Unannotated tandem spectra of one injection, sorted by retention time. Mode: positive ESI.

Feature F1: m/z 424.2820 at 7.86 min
strong (>30%): 261.201 260.217 260.202
medium (5-30%): 383.180 381.233 379.224 364.334 345.174 322.177 319.223 318.217 306.164 291.123 290.143 279.206 261.215 260.160 256.118 231.139 221.169 214.124 212.160 204.139 201.163 198.138 178.122 163.050 161.066 160.076 157.123 153.096 142.132 138.095 125.102 119.066
weak (<5%): 261.172

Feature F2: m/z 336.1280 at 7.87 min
strong (>30%): 318.237 300.279 295.131 234.098 217.196 209.117 196.097 174.023 174.016 109.104
medium (5-30%): 325.075 296.136 291.240 290.158 290.109 274.140 258.157 249.222 248.215 242.952 222.111 213.159 213.122 207.178 205.106 203.109 195.162 186.064 183.152 156.048 155.084 121.105 120.084 120.044 108.088 106.067

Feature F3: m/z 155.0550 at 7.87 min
strong (>30%): 153.070 152.062 129.070 128.062 127.055 115.054
medium (5-30%): 126.056 126.042 116.061 114.046
weak (<5%): 151.053 150.042 141.069 141.056 130.065 107.053 101.046 89.038 88.022 78.041 77.040 77.035 72.947 72.943

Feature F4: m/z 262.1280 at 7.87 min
strong (>30%): 247.137 233.123 232.110
medium (5-30%): 248.149 248.140 246.138 246.126 219.109 175.120 175.055 173.038 156.088
weak (<5%): 249.157 247.107 235.166 234.127 231.102 220.115 218.096 185.100 181.057 162.097 160.045 159.028 157.109 151.120 149.095 146.098 142.085 133.108 133.094 131.093 121.111 119.078 116.066 82.061

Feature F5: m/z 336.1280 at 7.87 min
strong (>30%): 295.138 295.120 233.175 232.170 219.140 195.137 174.019 174.012 173.144 147.116 105.073 81.075 81.069
medium (5-30%): 294.144 280.106 274.259 254.111 251.128 251.075 245.238 233.148 223.124 217.111 210.978 196.098 191.148 187.154 177.116 170.093 158.047 147.077 143.154 127.055 95.088 95.060 77.042

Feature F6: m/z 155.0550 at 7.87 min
strong (>30%): 153.069 152.062 128.064 127.055 115.057
medium (5-30%): 129.082 129.074 129.068 115.051 77.043 77.039
weak (<5%): 151.063 151.054 141.068 140.059 126.047 126.040 116.065 116.060 114.045 113.047 113.038 101.042 101.037 89.050 89.040 86.995 77.050 72.942 65.036

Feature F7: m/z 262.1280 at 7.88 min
strong (>30%): 247.135 233.119 232.113
medium (5-30%): 248.143 246.130 234.126 159.047 105.069
weak (<5%): 249.157 248.130 245.129 219.110 218.091 206.112 203.093 191.075 189.079 189.069 185.100 175.057 160.054 160.045 156.092 156.082 155.090 154.076 143.084 142.077 135.086 131.048 130.073 128.064 119.081 117.073 109.034 106.044

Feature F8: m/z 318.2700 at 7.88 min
strong (>30%): 282.280 270.283 264.271
medium (5-30%): 301.293 300.297 283.289 277.166 276.137 271.288 265.254 264.279 264.257 254.294 254.285 252.267 231.872 176.112 175.117 121.102 95.091 95.084 93.069 81.073 79.056 60.044
weak (<5%): 289.181 283.275 282.301 236.237 206.213 161.090 157.106 109.099 107.099 81.066 67.053

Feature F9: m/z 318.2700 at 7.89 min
strong (>30%): 282.281 270.278 264.272 252.270
medium (5-30%): 300.296 300.282 283.309 283.283 277.172 277.160 271.285 266.265 254.288 254.277 240.273 209.090 147.117 135.120 121.099 109.106 107.090 97.102 97.062 96.092 95.085 93.072 83.084 81.069 79.057 60.049 60.046 60.042
weak (<5%): 318.271 259.194 258.131 69.053

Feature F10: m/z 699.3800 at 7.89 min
strong (>30%): 699.390
weak (<5%): 682.895 682.420 681.393 679.201 659.319 652.469 640.301 631.352 617.858 601.441 594.420 560.245 536.294 535.301 534.809 519.186 514.683 510.728 498.216 485.808 446.268 445.219 425.699 414.212 370.193 337.163 295.140 271.108 258.155 246.193 209.095 173.120 170.104 165.099 133.068

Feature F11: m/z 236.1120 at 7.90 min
strong (>30%): 221.121
medium (5-30%): 222.122 220.110 208.112 206.100
weak (<5%): 234.127 222.135 222.050 207.106 179.082 119.086 107.084

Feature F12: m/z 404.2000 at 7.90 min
strong (>30%): 263.128 235.133 203.107
medium (5-30%): 267.162 264.132 236.138 231.102 207.138 204.109 175.113
weak (<5%): 372.205 327.179 295.168 295.153 268.167 245.117 217.135 217.123 189.094 147.121

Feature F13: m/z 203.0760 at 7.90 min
strong (>30%): 142.078 129.069 117.075 105.072 91.056
medium (5-30%): 203.072 175.117 160.099 160.091 157.104 147.121 146.069 145.069 145.060 144.095 143.090 143.080 141.078 141.071 141.063 135.088 133.106 133.065 131.084 131.047 130.073 128.061 120.098 119.088 119.082 117.068 116.063 115.053 107.088 107.082 103.056

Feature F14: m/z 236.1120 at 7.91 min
strong (>30%): 221.120
medium (5-30%): 222.126 220.115 208.112
weak (<5%): 236.111 220.130 208.123 207.101 206.102 206.093 179.087

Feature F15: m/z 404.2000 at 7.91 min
strong (>30%): 263.129 235.133 203.106
medium (5-30%): 267.160 264.132 231.102 204.113 175.112
weak (<5%): 327.180 295.152 245.114 240.234 236.139 232.107 217.124 208.148 207.139 185.100 177.093 147.116

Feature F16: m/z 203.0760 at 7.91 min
strong (>30%): 175.111 145.068 142.077 141.072 131.087 128.064 119.083 105.071 91.057
medium (5-30%): 203.080 188.078 176.122 162.048 161.093 160.119 160.091 160.083 147.117 147.084 147.052 145.060 143.087 143.077 135.082 133.099 131.049 129.074 129.068 121.065 117.069 115.054 107.088 103.053 91.051 79.052 77.041

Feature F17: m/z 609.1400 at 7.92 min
strong (>30%): 435.105 229.047
medium (5-30%): 600.806 591.282 577.257 493.244 446.240 445.280 428.276 426.258 421.090 413.130 403.102 395.073 390.716 388.711 356.091 336.119 309.170 289.166 257.099 230.055 229.058 207.069 164.131 106.063
weak (<5%): 509.264 448.226 439.016 383.201 364.217 293.228 281.119 206.101 138.070

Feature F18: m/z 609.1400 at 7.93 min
strong (>30%): 435.104 229.046
medium (5-30%): 535.338 462.981 446.273 436.103 423.172 417.849 413.117 395.088 381.167 207.057 171.002 149.031
weak (<5%): 591.216 561.259 520.033 516.273 507.808 505.261 493.337 448.988 421.159 413.141 411.155 409.170 399.177 395.066 353.125 238.086 230.118 230.053 215.092 208.082 207.104 149.019

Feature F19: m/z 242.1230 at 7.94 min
strong (>30%): 200.108
medium (5-30%): 214.126 212.116 212.105 209.123 201.110
weak (<5%): 227.135 227.124 226.130 226.122 224.143 215.128 214.116 213.104 210.127 209.115 208.114 201.120 198.098 198.091 186.091 182.098 172.113 172.082 171.109 170.103 169.105 157.087 156.080 155.094 144.082 143.085 137.137 131.075 111.123 109.103

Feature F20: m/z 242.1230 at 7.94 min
strong (>30%): 212.108 200.107
medium (5-30%): 227.133 209.119 201.111 186.093
weak (<5%): 226.137 226.129 226.120 224.151 224.140 214.125 213.112 208.115 199.132 199.104 198.092 194.096 185.128 185.118 183.103 172.109 172.080 170.100 167.082 158.094 157.088 156.083 144.084 143.071

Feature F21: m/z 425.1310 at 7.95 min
strong (>30%): 417.277 407.330 397.167 385.200 366.236 365.201 362.223 345.175 343.153 339.162 337.177 325.131 305.144 303.015 292.218 289.192 273.161 273.104 262.228 261.807 261.214 259.171 239.133 233.132 223.142 219.173 213.082 190.053 178.111 176.092 153.104 146.109 133.110 127.151 125.084 109.107

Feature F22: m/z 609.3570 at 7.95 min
strong (>30%): 510.338 509.320
medium (5-30%): 601.361 593.432 581.272 563.387 555.283 550.314 528.803 522.815 519.339 509.336 479.319 446.310 446.289 445.264 441.690 435.093 429.162 419.241 413.124 400.190 390.278 387.168 355.058 313.193 307.171 280.237 276.092 276.062 259.123 229.046 185.143 160.120 116.074

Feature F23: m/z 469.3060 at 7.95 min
strong (>30%): 451.324 433.312 423.329 405.316 229.194 215.181 207.137
medium (5-30%): 452.336 452.318 434.319 424.330 406.317 395.290 387.300 229.206 225.165 215.144 213.162 201.165 199.146 189.163 187.150 175.147 173.137 173.128 171.119 161.131 159.117 149.134 147.116 145.101 135.120 131.091 121.104 119.085 107.089

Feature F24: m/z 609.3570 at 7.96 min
strong (>30%): 510.325 509.319
medium (5-30%): 600.448 592.192 591.404 580.271 569.289 562.668 551.256 530.259 511.242 503.253 493.316 491.293 488.302 463.282 455.249 453.296 446.337 446.290 446.227 435.105 434.337 423.151 406.735 336.162 328.145 229.059 229.049 166.130 130.073 125.060

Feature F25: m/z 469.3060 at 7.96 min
strong (>30%): 451.324 433.309 423.326 405.318 229.197 215.177 207.139
medium (5-30%): 452.326 434.314 424.324 406.315 387.310 387.297 261.184 216.182 215.190 213.164 205.164 201.168 199.147 189.127 187.146 175.153 173.132 171.117 163.148 161.132 159.116 157.106 147.122 147.114 145.102 135.112 133.102 121.103 119.085

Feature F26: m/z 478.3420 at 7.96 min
strong (>30%): 314.249
medium (5-30%): 315.251
weak (<5%): 460.274 460.234 419.214 418.227 401.193 396.152 393.167 365.173 354.227 349.160 338.173 315.211 314.205 266.143 264.232 256.173 252.101 246.202 233.159 232.181 232.161 232.069 215.146 197.142 196.097 193.151 190.124 189.165 189.128 187.115 156.036 139.081 138.137 133.084

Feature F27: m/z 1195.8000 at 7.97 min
strong (>30%): 609.375
medium (5-30%): 610.400 610.375
weak (<5%): 766.882 712.421 445.220

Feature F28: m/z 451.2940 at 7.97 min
strong (>30%): 434.321 433.318 405.321 227.182 201.164
medium (5-30%): 451.296 433.298 423.328 421.307 415.312 410.192 406.323 387.315 378.271 378.178 343.224 263.185 251.174 251.154 227.169 225.167 215.183 199.148 197.133 188.119 185.143 175.149 173.134 161.142 161.130 157.101 147.113 145.102 133.104 131.089 119.084

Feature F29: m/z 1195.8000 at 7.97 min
strong (>30%): 609.382
medium (5-30%): 1127.305 610.374 609.348 509.343
weak (<5%): 1186.812 1178.574 1178.484 1174.986 1166.007 1160.577 1158.891 1142.436 1117.315 1109.037 1036.625 974.775 917.362 904.367 903.356 897.519 829.797 781.062 744.534 744.396 641.291 619.131 613.648 611.411 610.403 610.344 601.134 591.271 572.420 566.385 547.257

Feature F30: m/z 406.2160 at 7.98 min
strong (>30%): 265.143 205.123
medium (5-30%): 297.171 269.175 266.147 237.149 233.117 206.126 177.127
weak (<5%): 329.197 270.180 238.153 234.124 219.140 178.129

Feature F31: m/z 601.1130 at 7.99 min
strong (>30%): 229.047
medium (5-30%): 435.107 230.051 207.066
weak (<5%): 413.121 395.076 230.060 208.070 171.007 149.023

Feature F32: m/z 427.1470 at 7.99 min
strong (>30%): 410.220 410.179 387.299 379.181 345.305 337.052 328.190 324.978 315.129 308.231 305.088 275.138 264.235 251.138 240.157 225.113 214.125 214.080 202.105 187.128 171.119 159.081 152.032 145.102 145.061 128.081 128.071 121.066 119.091 116.068 111.082 105.077 95.087
medium (5-30%): 241.120 205.114 121.072

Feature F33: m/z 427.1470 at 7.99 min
strong (>30%): 409.312 409.194 398.160 369.098 357.178 349.183 340.247 325.262 317.072 316.086 304.106 290.716 267.128 264.240 260.204 251.138 249.164 246.222 245.164 245.018 240.131 208.170 208.155 203.109 189.051 175.116 171.133 165.127 152.068 145.068 135.119 134.070 131.085 128.073 123.094 123.073

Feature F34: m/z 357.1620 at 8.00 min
strong (>30%): 205.122 177.128
medium (5-30%): 237.152 206.124 178.132 159.118 149.134 121.102
weak (<5%): 265.147 265.137 234.121 233.122 233.112 219.142 215.109 206.137 188.123 187.116 187.108 160.119 149.105 149.097 135.085 131.085 119.087 107.087

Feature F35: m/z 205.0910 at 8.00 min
strong (>30%): 144.092 135.079 131.086 129.067 121.100 117.069 115.057 107.086 105.070 91.055
medium (5-30%): 190.074 177.122 172.104 163.109 161.061 159.116 149.097 149.020 145.101 136.093 133.099 129.078 121.108 121.064 121.035 119.093 119.084 116.059 108.091 93.074 93.068 92.060 79.057 79.052 77.038 67.053

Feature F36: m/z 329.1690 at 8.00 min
strong (>30%): 205.122 177.127
medium (5-30%): 206.125 187.114 178.133 159.117 149.137 149.129 135.082 121.102
weak (<5%): 289.173 265.142 247.133 237.150 233.114 219.146 188.117 163.112 150.144 149.095 145.108 135.115 131.083 119.085 107.084 105.079 91.053 69.035

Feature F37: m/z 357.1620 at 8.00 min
strong (>30%): 205.122 177.128
medium (5-30%): 265.148 237.149 206.127 187.115 178.131 159.116 149.132 121.101
weak (<5%): 340.213 266.148 265.135 233.126 233.114 219.141 218.105 215.108 214.085 182.160 163.110 160.123 149.139 149.110 149.098 149.089 135.118 135.084 135.079 121.110 119.084 107.085 95.092

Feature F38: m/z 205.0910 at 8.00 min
strong (>30%): 205.088 159.116 135.079 133.097 131.087 129.068 121.099 119.088 119.080 117.069 115.055 107.085 106.076 105.071 91.055 79.054
medium (5-30%): 189.069 177.130 163.112 149.103 149.093 149.026 145.096 144.102 144.092 143.095 135.123 130.058 129.077 128.062 121.108 121.072 116.065 107.052 103.058 93.071

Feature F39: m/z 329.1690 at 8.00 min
strong (>30%): 205.123 177.128
medium (5-30%): 233.118 206.124 187.115 178.129 159.116 149.136 149.092 121.102 119.085
weak (<5%): 329.165 288.191 265.154 265.135 237.144 219.151 219.141 219.133 215.104 188.119 178.142 163.115 163.087 160.115 149.101 135.124 135.087 135.079 133.102 131.089 122.107 121.064 117.073 107.087 69.039

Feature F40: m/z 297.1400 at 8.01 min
strong (>30%): 205.122 177.127 121.101
medium (5-30%): 283.234 280.123 255.207 238.171 237.156 206.119 205.134 188.123 178.134 163.118 159.121 159.113 150.101 149.134 149.100 135.117 135.082 131.090 122.106 119.085 107.088
weak (<5%): 257.226 253.176 233.120 226.159 206.133 187.116 173.092 145.104 129.068 95.091 91.054 77.038

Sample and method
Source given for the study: cover crops
Preparation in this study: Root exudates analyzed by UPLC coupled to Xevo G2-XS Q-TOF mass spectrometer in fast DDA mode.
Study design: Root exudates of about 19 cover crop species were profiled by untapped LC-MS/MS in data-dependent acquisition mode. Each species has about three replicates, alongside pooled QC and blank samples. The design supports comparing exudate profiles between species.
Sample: material: root exudate
Dataset: CoverCrop RootExudates LCMS/MS DDA
Tags: cover crops
